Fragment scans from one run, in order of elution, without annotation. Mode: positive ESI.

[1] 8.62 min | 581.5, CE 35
235.1 | 8
301.0 | 18
315.2 | 16
353.4 | 30
367.7 | 5
377.0 | 7
381.0 | 13
401.6 | 40
465.1 | 29
490.2 | 8
518.8 | 27
521.2 | 53
539.7 | 27
546.7 | 11
562.9 | 51
563.9 | 100
565.1 | 42

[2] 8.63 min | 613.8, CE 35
221.3 | 8
305.5 | 26
306.4 | 9
307.4 | 100
308.4 | 38
309.4 | 16
333.6 | 4
349.3 | 13
358.9 | 4
369.2 | 7
397.1 | 9
417.7 | 4
431.5 | 5
455.2 | 37
567.7 | 4
569.6 | 8
574.8 | 8
578.6 | 7
584.8 | 3
594.3 | 7
595.4 | 20
613.8 | 10

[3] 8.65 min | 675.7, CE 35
354.4 | 57
467.1 | 55
490.5 | 61
500.3 | 25
552.2 | 21
634.0 | 51
646.8 | 37
648.8 | 25
657.7 | 100
666.7 | 46

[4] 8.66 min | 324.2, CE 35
213.1 | 2
268.1 | 27
269.1 | 100
307.1 | 3

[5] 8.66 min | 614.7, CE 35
177.0 | 3
237.2 | 19
281.1 | 15
307.2 | 100
308.4 | 34
309.4 | 50
325.4 | 8
367.0 | 17
415.4 | 7
423.2 | 9
455.3 | 15
526.2 | 6
569.2 | 18
570.5 | 29
573.1 | 27
589.7 | 14
590.8 | 10
596.3 | 21
614.8 | 11

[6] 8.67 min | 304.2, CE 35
110.8 | 3
169.1 | 5
187.8 | 4
218.9 | 8
226.1 | 5
228.0 | 5
229.0 | 7
241.7 | 10
245.2 | 10
258.3 | 10
259.0 | 13
262.8 | 100
264.0 | 10
265.8 | 3
268.1 | 4
277.1 | 10
280.6 | 11
283.7 | 7
285.8 | 22
286.7 | 77
292.9 | 13
295.9 | 4

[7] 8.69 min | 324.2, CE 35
212.0 | 3
268.1 | 100

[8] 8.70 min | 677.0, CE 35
369.5 | 25
415.1 | 22
550.1 | 43
596.6 | 15
631.4 | 31
632.3 | 66
635.9 | 100
659.1 | 79
675.2 | 35
677.0 | 13

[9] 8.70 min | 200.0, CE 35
122.0 | 3
158.8 | 100
181.9 | 11

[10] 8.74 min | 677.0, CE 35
563.3 | 43
575.8 | 62
584.0 | 29
596.7 | 21
623.0 | 76
635.4 | 69
647.9 | 59
648.8 | 61
658.3 | 60
659.2 | 32
676.7 | 100

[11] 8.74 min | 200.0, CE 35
158.8 | 100
176.8 | 2
182.0 | 11

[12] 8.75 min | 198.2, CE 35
66.8 | 16
68.9 | 52
70.9 | 17
71.9 | 17
78.9 | 22
81.0 | 45
82.9 | 100
85.9 | 15
92.9 | 39
95.0 | 37
97.0 | 100
99.9 | 32
105.0 | 12
106.9 | 59
111.0 | 31
114.0 | 28
121.0 | 44
125.1 | 15
128.1 | 26
134.9 | 13
156.0 | 16
180.1 | 23

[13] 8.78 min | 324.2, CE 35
212.1 | 3
268.1 | 100

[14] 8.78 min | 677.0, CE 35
630.7 | 100
631.5 | 65
633.7 | 89
636.2 | 31
641.4 | 68
659.5 | 25
677.3 | 26

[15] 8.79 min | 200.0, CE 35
122.0 | 2
158.8 | 100
181.8 | 10

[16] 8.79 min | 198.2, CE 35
66.8 | 16
68.9 | 59
71.9 | 21
78.8 | 32
80.9 | 57
82.9 | 100
92.9 | 42
94.9 | 59
96.9 | 83
99.9 | 41
104.9 | 17
106.9 | 57
110.9 | 42
114.0 | 28
121.0 | 53
125.0 | 25
128.1 | 37
135.0 | 14
156.2 | 30
156.9 | 14
163.1 | 14
180.1 | 27

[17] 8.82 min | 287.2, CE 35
110.9 | 5
123.2 | 9
134.9 | 9
149.0 | 15
161.0 | 8
163.0 | 14
174.0 | 6
187.1 | 10
189.0 | 6
191.0 | 5
199.0 | 11
201.1 | 5
213.2 | 10
222.9 | 10
225.0 | 22
231.2 | 9
241.1 | 15
243.1 | 12
245.1 | 14
246.0 | 10
269.2 | 100
270.1 | 5

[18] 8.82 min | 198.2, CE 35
68.9 | 48
71.0 | 23
71.8 | 17
78.9 | 22
80.9 | 43
83.0 | 88
85.9 | 13
92.9 | 38
94.9 | 60
96.9 | 100
99.9 | 33
106.9 | 43
111.0 | 21
113.9 | 30
120.9 | 58
125.0 | 24
128.1 | 34
142.0 | 15
156.3 | 20
157.0 | 13
163.2 | 13
180.1 | 16

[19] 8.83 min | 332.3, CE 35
149.3 | 10
152.6 | 12
220.1 | 12
249.4 | 9
252.6 | 7
253.7 | 10
256.1 | 11
262.0 | 11
270.9 | 8
271.7 | 8
283.6 | 11
286.3 | 11
287.2 | 23
288.2 | 18
289.9 | 8
290.8 | 18
291.7 | 18
296.1 | 8
311.2 | 12
313.7 | 100
314.5 | 27
321.0 | 9

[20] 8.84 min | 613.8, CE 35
279.2 | 3
281.4 | 3
293.1 | 8
305.2 | 29
306.3 | 24
307.3 | 100
310.3 | 5
315.2 | 3
317.6 | 7
335.2 | 3
349.5 | 6
354.2 | 11
367.3 | 4
405.3 | 4
455.1 | 4
473.0 | 4
509.1 | 11
525.6 | 19
551.9 | 11
567.5 | 17
575.8 | 11

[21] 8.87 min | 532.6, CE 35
191.6 | 4
282.3 | 100
283.2 | 10
294.5 | 2
295.9 | 4
371.0 | 3
453.2 | 3
470.9 | 6
474.4 | 2
476.8 | 2
487.4 | 3
490.9 | 5
491.9 | 5
494.6 | 3
496.1 | 5
514.2 | 5
515.0 | 16
515.6 | 7
532.8 | 2

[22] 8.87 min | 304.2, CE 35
154.9 | 3
157.5 | 5
190.0 | 3
199.2 | 13
208.2 | 7
214.2 | 4
227.5 | 7
228.1 | 5
240.9 | 4
245.0 | 5
246.2 | 7
258.3 | 3
260.8 | 9
262.9 | 100
263.9 | 25
275.4 | 16
277.2 | 5
280.8 | 10
281.7 | 3
283.9 | 7
286.2 | 64
287.0 | 75

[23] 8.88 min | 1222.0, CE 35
555.1 | 3
666.9 | 3
678.1 | 3
747.2 | 2
765.8 | 5
777.9 | 3
857.5 | 4
865.9 | 6
866.8 | 2
877.9 | 24
879.0 | 6
890.1 | 6
957.9 | 3
978.0 | 31
979.0 | 5
989.9 | 70
990.9 | 8
1070.3 | 5
1089.9 | 100
1091.0 | 25
1134.0 | 3
1222.0 | 85

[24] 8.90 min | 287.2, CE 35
108.9 | 25
110.9 | 12
149.1 | 40
150.8 | 11
162.9 | 47
189.0 | 23
199.0 | 52
203.2 | 14
205.0 | 21
210.9 | 25
223.0 | 14
225.0 | 36
227.1 | 17
231.3 | 27
240.7 | 15
244.3 | 18
245.9 | 25
255.1 | 14
259.1 | 27
268.7 | 83
269.4 | 100
271.2 | 11

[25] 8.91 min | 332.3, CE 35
111.2 | 11
123.1 | 6
128.0 | 7
196.8 | 9
216.0 | 5
221.3 | 6
230.8 | 9
255.9 | 14
258.1 | 10
259.9 | 10
274.1 | 6
276.1 | 6
278.8 | 5
289.1 | 5
290.9 | 19
294.1 | 8
301.0 | 12
309.0 | 8
313.9 | 100
315.0 | 16
323.4 | 6
331.9 | 9

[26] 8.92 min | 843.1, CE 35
814.3 | 100
825.4 | 53

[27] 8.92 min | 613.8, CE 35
174.9 | 12
305.3 | 13
306.2 | 31
307.3 | 100
308.4 | 53
322.9 | 13
325.1 | 12
330.1 | 9
348.0 | 10
349.5 | 42
353.0 | 15
367.2 | 13
369.2 | 17
396.8 | 20
399.6 | 10
415.2 | 20
454.9 | 13
473.2 | 26
509.8 | 9
567.7 | 9
596.0 | 19
604.7 | 19

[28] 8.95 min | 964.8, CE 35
371.4 | 100
795.1 | 60
906.5 | 80
910.3 | 43
920.0 | 16

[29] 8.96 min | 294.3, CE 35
115.0 | 2
172.7 | 3
238.1 | 3
249.0 | 100
252.9 | 7
253.8 | 8
267.3 | 2
276.4 | 3

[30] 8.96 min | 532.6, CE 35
160.6 | 5
218.0 | 4
224.2 | 5
280.4 | 5
282.2 | 100
283.4 | 16
309.4 | 3
379.6 | 3
420.5 | 5
434.4 | 3
459.4 | 4
469.0 | 9
471.2 | 4
490.9 | 3
504.3 | 13
513.9 | 10
515.4 | 28
532.7 | 14

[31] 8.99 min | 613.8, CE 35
176.8 | 14
265.3 | 5
283.3 | 16
305.9 | 22
307.3 | 100
308.4 | 57
341.5 | 6
349.3 | 22
397.1 | 10
402.1 | 20
411.0 | 6
415.4 | 16
455.4 | 19
473.4 | 18
520.8 | 7
525.3 | 5
550.4 | 5
567.8 | 15
569.0 | 12
579.0 | 7
590.9 | 15
613.4 | 23

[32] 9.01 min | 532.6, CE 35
196.3 | 3
267.2 | 4
280.3 | 8
282.2 | 100
283.4 | 4
294.5 | 12
357.2 | 11
398.0 | 2
401.9 | 3
420.1 | 9
433.9 | 6
449.7 | 3
468.9 | 3
490.6 | 7
504.1 | 5
514.1 | 5
515.4 | 22
532.7 | 13

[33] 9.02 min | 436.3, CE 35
148.9 | 5
279.1 | 5
391.0 | 100
395.0 | 2
418.0 | 2

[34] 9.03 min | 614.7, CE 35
221.1 | 3
228.9 | 6
244.9 | 3
249.1 | 3
258.1 | 3
264.8 | 5
270.8 | 7
277.3 | 9
298.1 | 5
303.6 | 5
307.2 | 100
308.3 | 33
371.1 | 5
399.3 | 4
411.1 | 8
412.0 | 4
438.8 | 3
455.3 | 8
457.3 | 6
587.2 | 4
591.5 | 3
597.0 | 7

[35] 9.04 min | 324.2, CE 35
213.0 | 3
268.2 | 28
269.2 | 100
307.1 | 5
308.4 | 3

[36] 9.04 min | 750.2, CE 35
687.3 | 39
703.7 | 96
706.7 | 25
714.6 | 100
749.9 | 49

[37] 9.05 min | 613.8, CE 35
201.1 | 5
205.8 | 7
220.8 | 6
265.0 | 7
294.8 | 7
305.3 | 10
306.2 | 12
307.3 | 100
308.3 | 5
322.2 | 12
349.2 | 10
358.0 | 5
381.2 | 10
411.2 | 3
415.4 | 11
420.2 | 4
454.7 | 5
489.1 | 4
557.3 | 4
567.8 | 15
570.5 | 4
582.3 | 26

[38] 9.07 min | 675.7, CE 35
308.1 | 42
335.2 | 45
353.7 | 49
379.5 | 23
419.4 | 66
421.3 | 25
513.8 | 29
570.7 | 42
595.8 | 80
619.8 | 17
633.5 | 22
656.8 | 13
658.6 | 100

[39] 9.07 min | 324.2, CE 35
213.0 | 4
268.2 | 29
269.1 | 100
307.1 | 4
308.4 | 3

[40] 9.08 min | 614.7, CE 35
177.0 | 20
273.2 | 9
307.4 | 100
308.4 | 59
341.0 | 19
349.6 | 3
357.2 | 7
359.2 | 2
371.4 | 14
381.0 | 20
398.4 | 7
411.0 | 13
529.4 | 4
532.9 | 14
555.4 | 22
558.2 | 14
568.8 | 14
569.5 | 33
578.4 | 7
597.3 | 21

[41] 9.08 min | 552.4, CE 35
255.3 | 17
282.9 | 44
300.3 | 36
335.4 | 9
370.6 | 65
404.1 | 59
464.7 | 34
496.2 | 11
507.3 | 89
531.2 | 42
533.6 | 13
534.6 | 16
535.3 | 100
552.6 | 54

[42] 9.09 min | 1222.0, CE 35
642.2 | 3
665.9 | 3
766.0 | 10
767.0 | 3
778.3 | 7
786.8 | 3
866.2 | 3
878.1 | 28
879.1 | 4
890.0 | 19
891.0 | 2
958.1 | 5
978.1 | 20
978.9 | 6
980.2 | 3
990.1 | 54
991.1 | 8
1070.0 | 3
1089.9 | 96
1090.9 | 17
1221.9 | 100

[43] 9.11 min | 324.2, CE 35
213.1 | 2
268.1 | 28
269.1 | 100
307.1 | 3
308.3 | 2

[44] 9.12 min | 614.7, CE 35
205.3 | 4
221.1 | 6
257.4 | 11
305.5 | 10
307.5 | 100
308.4 | 17
309.2 | 6
312.1 | 9
323.4 | 17
353.3 | 9
371.3 | 11
515.9 | 10
563.4 | 11
569.4 | 17
570.1 | 10
574.1 | 6
578.9 | 4
593.7 | 11
595.2 | 12
596.3 | 17
597.1 | 18
606.2 | 5

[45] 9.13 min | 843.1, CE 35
312.8 | 15
321.1 | 19
380.2 | 14
706.9 | 46
764.6 | 47
816.3 | 62
825.0 | 10
825.7 | 100

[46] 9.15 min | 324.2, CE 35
212.1 | 4
268.1 | 100

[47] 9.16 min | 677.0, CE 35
233.4 | 9
297.2 | 12
427.3 | 25
501.1 | 18
556.2 | 30
559.1 | 31
572.9 | 18
596.0 | 11
597.0 | 19
625.4 | 59
636.2 | 17
640.8 | 11
658.9 | 66
659.9 | 48
665.2 | 100

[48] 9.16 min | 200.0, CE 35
95.9 | 2
158.8 | 100
181.9 | 8

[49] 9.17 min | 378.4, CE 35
161.1 | 3
192.9 | 6
226.3 | 2
256.8 | 4
274.9 | 3
276.2 | 3
288.2 | 3
307.5 | 2
308.5 | 4
315.8 | 2
330.8 | 2
333.0 | 100
333.8 | 5
336.7 | 19
337.5 | 4
350.0 | 5
360.1 | 11
361.0 | 17

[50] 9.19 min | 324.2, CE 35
212.1 | 3
268.1 | 100

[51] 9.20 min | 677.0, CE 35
271.3 | 21
324.5 | 28
491.9 | 100
499.4 | 66
504.2 | 30
597.6 | 12
617.6 | 20
631.9 | 56

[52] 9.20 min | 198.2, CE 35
66.8 | 14
68.8 | 43
71.9 | 16
78.9 | 18
80.9 | 47
82.9 | 100
84.9 | 11
85.8 | 18
92.9 | 54
95.0 | 45
96.9 | 97
99.9 | 34
105.9 | 15
106.9 | 57
110.9 | 19
114.0 | 25
121.0 | 45
125.0 | 18
128.0 | 28
139.0 | 12
156.9 | 11
180.1 | 24

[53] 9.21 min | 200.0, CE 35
158.8 | 100
181.9 | 8

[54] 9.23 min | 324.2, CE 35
212.1 | 4
268.1 | 100

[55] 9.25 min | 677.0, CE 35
309.8 | 17
349.6 | 18
353.4 | 25
393.4 | 15
425.1 | 12
477.0 | 19
497.5 | 50
515.1 | 61
623.7 | 22
630.6 | 15
631.6 | 11
639.7 | 40
650.2 | 13
658.4 | 100

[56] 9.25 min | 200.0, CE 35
158.8 | 100
181.8 | 12

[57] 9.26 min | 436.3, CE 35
148.9 | 3
175.1 | 2
203.2 | 3
212.2 | 3
221.1 | 3
239.1 | 4
279.0 | 2
356.3 | 5
361.4 | 5
391.9 | 100
397.1 | 3
409.0 | 3
419.0 | 4
419.7 | 3
422.2 | 3

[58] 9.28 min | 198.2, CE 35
66.9 | 19
68.9 | 60
71.9 | 16
78.8 | 24
80.9 | 44
83.0 | 100
85.9 | 19
92.9 | 53
94.9 | 53
96.9 | 98
99.9 | 32
107.0 | 60
109.0 | 15
110.9 | 31
114.0 | 23
120.9 | 50
125.0 | 22
128.0 | 35
135.0 | 19
163.1 | 18
180.1 | 36
181.2 | 17

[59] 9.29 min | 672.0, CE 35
220.7 | 61
338.3 | 65
353.6 | 84
365.7 | 57
375.5 | 84
397.1 | 58
411.1 | 45
429.2 | 45
455.2 | 78
513.1 | 86
530.9 | 22
626.0 | 77
627.1 | 61
651.4 | 100
653.6 | 91

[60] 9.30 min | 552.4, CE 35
192.0 | 11
271.4 | 20
306.9 | 10
453.5 | 9
464.7 | 19
479.7 | 31
496.1 | 19
506.9 | 100
510.8 | 30
525.8 | 27
531.4 | 27
532.9 | 13
534.6 | 38
535.3 | 32
538.5 | 29

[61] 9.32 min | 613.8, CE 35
219.1 | 4
255.1 | 6
264.7 | 19
270.1 | 8
302.0 | 8
305.3 | 37
306.6 | 14
307.4 | 100
309.3 | 4
327.1 | 6
349.2 | 4
374.0 | 8
384.9 | 6
455.2 | 8
473.0 | 10
503.4 | 10
567.3 | 17
568.6 | 4
572.1 | 4
581.3 | 22
594.7 | 5
610.6 | 17

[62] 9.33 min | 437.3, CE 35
175.1 | 2
188.1 | 4
193.0 | 3
195.0 | 9
221.2 | 2
239.0 | 4
251.0 | 4
280.1 | 3
283.3 | 4
297.3 | 13
309.4 | 2
337.6 | 2
363.5 | 2
373.3 | 4
389.8 | 2
391.1 | 22
392.0 | 100
392.7 | 4
396.2 | 5
419.1 | 11
419.8 | 4
428.7 | 3

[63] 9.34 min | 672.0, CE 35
221.1 | 30
283.0 | 36
308.3 | 44
348.7 | 39
415.2 | 63
455.1 | 100
473.4 | 26
512.7 | 33
515.4 | 100
557.8 | 19
591.8 | 65
629.1 | 13
630.7 | 10
653.7 | 42

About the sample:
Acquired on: LTQ-FT (Thermo Fisher Scientific)
This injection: blank or medium control
Dataset: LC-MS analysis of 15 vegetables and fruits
